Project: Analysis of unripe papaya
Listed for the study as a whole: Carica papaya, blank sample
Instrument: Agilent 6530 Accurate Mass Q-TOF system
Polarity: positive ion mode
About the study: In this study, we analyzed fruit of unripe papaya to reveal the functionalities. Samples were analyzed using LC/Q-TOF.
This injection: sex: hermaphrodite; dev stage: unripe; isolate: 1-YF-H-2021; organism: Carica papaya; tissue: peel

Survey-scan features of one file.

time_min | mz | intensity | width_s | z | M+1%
7.23 | 98.981 | 1.4e3 | 2 | - | -
7.27 | 131.930 | 1.4e3 | 19 | - | -
7.28 | 143.960 | 1.2e3 | 21 | - | -
7.28 | 186.963 | 1.3e3 | 3 | - | -
7.29 | 98.981 | 1.8e3 | 4 | - | -
7.30 | 142.962 | 1.9e3 | 21 | - | -
7.30 | 176.025 | 1.2e3 | 10 | - | -
7.35 | 98.977 | 1.3e3 | 3 | - | -
7.36 | 159.969 | 1.4e3 | 4 | - | -
7.36 | 186.959 | 1.5e3 | 4 | - | -
7.40 | 59.050 | 1.2e3 | 6 | - | -
7.41 | 140.953 | 2.3e3 | 4 | - | -
7.42 | 220.117 | 2.9e3 | 10 | - | -
7.43 | 100.933 | 1.2e3 | 3 | - | -
7.43 | 116.977 | 1.4e3 | 2 | - | -
7.44 | 172.969 | 1.2e3 | 2 | - | -
7.46 | 106.065 | 2.0e3 | 14 | - | -
7.46 | 133.067 | 1.8e3 | 8 | - | -
7.46 | 336.105 | 1.5e3 | 8 | - | -
7.47 | 149.044 | 2.6e3 | 7 | - | -
7.47 | 182.983 | 2.7e3 | 17 | - | -
7.47 | 143.959 | 1.4e3 | 10 | - | -
7.47 | 98.979 | 1.3e3 | 6 | - | -
7.49 | 139.963 | 1.6e3 | 6 | - | -
7.50 | 159.971 | 1.3e3 | 5 | - | -
7.53 | 959.964 | 1.9e3 | 21 | - | -
7.53 | 112.957 | 1.9e3 | 30 | - | -
7.54 | 186.965 | 1.3e3 | 3 | - | -
7.56 | 172.971 | 1.2e3 | 8 | - | -
7.57 | 143.961 | 1.5e3 | 3 | - | -
7.58 | 139.965 | 1.7e3 | 11 | - | -
7.59 | 116.054 | 1.2e3 | 5 | - | -
7.60 | 191.955 | 1.3e3 | 4 | - | -
7.60 | 98.979 | 1.5e3 | 2 | - | -
7.62 | 140.955 | 2.3e3 | 31 | - | -
7.62 | 131.930 | 1.5e3 | 21 | - | -
7.63 | 139.963 | 1.5e3 | 4 | - | -
7.65 | 186.960 | 1.6e3 | 11 | - | -
7.68 | 111.984 | 1.4e3 | 35 | - | -
7.70 | 159.970 | 1.2e3 | 8 | - | -
